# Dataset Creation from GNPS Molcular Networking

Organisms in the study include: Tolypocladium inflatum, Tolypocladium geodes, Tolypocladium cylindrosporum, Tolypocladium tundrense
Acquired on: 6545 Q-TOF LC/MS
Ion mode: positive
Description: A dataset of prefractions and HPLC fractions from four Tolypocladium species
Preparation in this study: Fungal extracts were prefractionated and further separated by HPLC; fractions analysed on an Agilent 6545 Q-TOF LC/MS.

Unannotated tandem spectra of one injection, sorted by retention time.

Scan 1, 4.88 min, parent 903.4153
mz|Abundance
70.065|887
120.077|393
158.963|617
190.014|505
193.004|201
207.118|184
208.023|211
208.088|602
212.064|293
218.072|549
227.175|325
232.898|460
234.099|579
277.084|999
312.165|200
395.224|604
405.140|387
412.213|549
448.220|554
475.165|360
476.280|216
511.157|242
519.266|480
525.200|221
557.264|215
574.213|272
575.268|516
591.214|931
592.213|455
594.252|256
602.302|223
606.221|365
607.248|200
619.257|279
649.340|260
679.281|266

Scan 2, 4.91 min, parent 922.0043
mz|Abundance
316.151|228
373.104|165
498.904|129
682.318|476
804.654|36
806.895|323
853.914|248
862.319|45
862.376|225
869.132|183
879.674|99
888.065|235
889.068|35
903.095|143
922.005|999

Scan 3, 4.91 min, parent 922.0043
mz|Abundance
133.084|39
201.121|32
404.131|120
406.203|128
501.264|24
678.139|23
732.205|43
750.063|228
786.414|18
838.337|36
840.703|26
922.009|999

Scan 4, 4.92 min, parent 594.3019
mz|Abundance
175.145|115
522.007|15
524.211|62
547.379|41
561.832|99
561.879|8
563.776|12
570.510|116
570.602|6
576.285|68
578.365|44
578.394|7
594.303|999

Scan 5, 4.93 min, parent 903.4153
mz|Abundance
605.374|493
694.309|423
818.842|50
849.946|460
870.731|272
898.236|905
903.413|999

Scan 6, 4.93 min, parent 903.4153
mz|Abundance
67.052|999
89.059|970
122.980|240
190.019|893
196.939|127
213.099|286
220.991|327
223.078|35
237.065|78
277.078|314
341.215|366
370.130|75
409.183|658
500.239|250
530.223|181
540.230|147
543.311|130
574.262|271
578.247|302
578.726|281
591.290|301
618.970|366
639.267|83
641.316|106
660.299|240
675.220|156
687.320|235
699.379|109
749.314|179
846.871|152

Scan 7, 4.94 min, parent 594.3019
mz|Abundance
180.110|478
199.131|403
274.119|193
329.183|271
491.156|96
578.399|164
594.297|999

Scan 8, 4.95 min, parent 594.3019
mz|Abundance
89.060|210
199.133|101
245.132|24
299.148|21
392.879|122
461.867|38
577.187|131
594.302|999

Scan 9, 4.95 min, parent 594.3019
mz|Abundance
126.947|476
201.141|332
265.139|999
369.229|341
577.304|716
577.385|204
594.301|875

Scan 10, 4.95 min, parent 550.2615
mz|Abundance
141.100|25
436.236|93
506.753|62
550.263|999

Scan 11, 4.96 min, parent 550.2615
mz|Abundance
135.043|377
175.085|234
188.106|563
232.853|171
332.356|46
359.167|204
414.205|379
447.204|461
478.245|284
479.252|999
486.227|192
488.452|45
491.174|148
507.231|436
522.277|298
523.274|429
532.688|151
544.251|260
550.263|357

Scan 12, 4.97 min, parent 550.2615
mz|Abundance
89.059|140
311.165|56
522.264|148
550.260|999

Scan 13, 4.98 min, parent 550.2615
mz|Abundance
410.244|29
422.847|46
435.800|79
510.334|117
519.285|122
519.355|32
550.259|999

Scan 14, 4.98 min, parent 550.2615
mz|Abundance
82.068|79
137.066|999
160.115|327
222.087|268
232.128|519
246.123|547
246.150|155
332.138|153
372.165|796
372.214|27
421.215|178
478.232|525

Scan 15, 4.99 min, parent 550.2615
mz|Abundance
60.055|235
89.056|108
166.915|19
438.823|33
468.008|70
486.236|50
537.213|139
550.262|999

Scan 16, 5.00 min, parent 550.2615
mz|Abundance
286.164|126
408.220|77
442.174|46
470.256|232
529.973|46
534.696|120
550.257|999

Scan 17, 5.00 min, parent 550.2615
mz|Abundance
89.057|422
225.097|251
290.948|201
321.293|235
402.205|170
403.194|172
462.240|298
478.242|230
479.250|296
506.229|247
510.243|107
522.270|999
523.273|427
550.263|220

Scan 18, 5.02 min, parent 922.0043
mz|Abundance
232.130|138
846.952|63
916.060|148
922.003|999

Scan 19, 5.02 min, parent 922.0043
mz|Abundance
226.115|154
248.917|149
512.223|70
647.294|99
655.972|73
695.172|184
900.828|181
915.466|38
917.445|122
922.006|999

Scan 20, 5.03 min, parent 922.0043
mz|Abundance
89.059|227
583.871|210
811.653|21
903.926|35
912.818|59
913.522|84
915.553|317
915.794|127
922.004|999

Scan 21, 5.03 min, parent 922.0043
mz|Abundance
84.080|81
104.990|313
169.133|284
451.965|13
459.174|83
608.270|205
620.300|41
789.360|129
789.995|71
833.132|71
839.309|47
853.958|162
866.829|69
866.859|54
907.947|106
910.416|219
910.499|10
911.957|58
922.009|999

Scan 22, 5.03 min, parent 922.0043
mz|Abundance
135.977|166
146.114|238
157.118|199
226.115|169
233.115|62
238.948|97
321.935|260
367.240|190
373.977|135
405.179|546
433.945|178
480.289|266
483.228|283
487.147|36
523.179|350
565.955|540
591.163|162
591.357|46
655.965|621
677.972|178
696.249|122
749.345|238
790.985|200
807.999|145
820.235|200
886.003|186
902.368|434
922.005|999

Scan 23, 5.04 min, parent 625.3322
mz|Abundance
133.087|186
166.087|151
265.143|89
523.229|83
625.335|999

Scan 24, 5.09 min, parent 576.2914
mz|Abundance
432.224|80
499.296|86
502.273|82
525.065|120
556.851|214
560.077|420
560.146|20
560.199|10
563.906|224
576.292|999

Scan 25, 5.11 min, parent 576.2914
mz|Abundance
89.057|147
131.068|188
576.291|999

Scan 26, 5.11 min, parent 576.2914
mz|Abundance
129.065|269
223.187|565
306.146|391
353.807|49
356.150|100
435.227|221
455.298|999
489.228|163
491.327|478
576.294|543

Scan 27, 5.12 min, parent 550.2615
mz|Abundance
184.123|110
360.965|165
402.211|112
478.243|167
479.956|114
506.230|72
518.285|401
518.389|22
550.263|999

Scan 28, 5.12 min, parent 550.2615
mz|Abundance
64.976|431
72.081|594
209.101|42
232.131|535
279.153|216
329.152|322
329.178|29
349.194|190
360.189|200
414.146|387
431.195|432
440.237|212
452.349|269
478.240|520
489.224|456
492.246|615
506.234|446
522.269|560
524.269|734
550.256|999

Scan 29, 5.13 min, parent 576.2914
mz|Abundance
131.070|39
168.103|394
468.864|348
490.328|22
491.250|56
551.180|132
576.294|999

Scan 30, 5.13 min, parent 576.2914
mz|Abundance
113.057|578
123.038|598
127.048|183
191.987|355
271.181|104
284.163|374
294.170|66
489.243|109
491.244|177
521.265|171
576.294|999

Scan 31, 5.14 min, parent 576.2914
mz|Abundance
133.087|130
376.845|33
432.155|152
448.831|35
576.291|999

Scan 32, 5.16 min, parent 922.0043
mz|Abundance
498.262|14
736.840|214
758.369|183
810.225|42
810.328|104
866.480|55
888.405|35
905.494|42
909.396|146
910.677|27
922.007|999

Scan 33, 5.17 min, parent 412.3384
mz|Abundance
314.155|24
338.025|61
396.798|66
412.339|999

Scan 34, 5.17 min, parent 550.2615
mz|Abundance
387.204|20
414.831|73
471.370|86
482.816|152
535.749|105
541.785|131
550.262|999

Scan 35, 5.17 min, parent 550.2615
mz|Abundance
125.067|313
300.192|811
339.297|241
359.187|400
392.161|176
415.179|301
452.356|60
470.359|194
473.063|247
478.243|999
493.210|125
506.242|41
507.234|589
522.265|285
523.274|410
550.261|645

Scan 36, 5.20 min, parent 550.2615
mz|Abundance
215.065|126
453.222|40
470.367|56
487.234|75
521.717|117
543.847|65
550.262|999

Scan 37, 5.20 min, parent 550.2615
mz|Abundance
90.977|268
116.070|483
133.084|333
206.153|344
314.392|267
402.211|69
425.201|281
452.358|999
453.353|295
463.242|154
465.219|90
470.368|276
471.360|437
478.240|673
479.241|100
488.951|153
506.237|416
522.273|167
524.275|268
541.329|652
550.260|353

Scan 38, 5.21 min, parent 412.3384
mz|Abundance
64.976|24
186.084|8
274.140|49
346.856|54
378.783|25
412.339|999

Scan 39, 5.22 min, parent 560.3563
mz|Abundance
58.065|999
69.070|38
133.103|118
135.077|156
143.082|61
181.086|105
199.110|105
221.104|83
223.145|270
322.821|90
406.193|197

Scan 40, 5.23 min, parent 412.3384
mz|Abundance
383.241|26
396.179|82
412.338|999
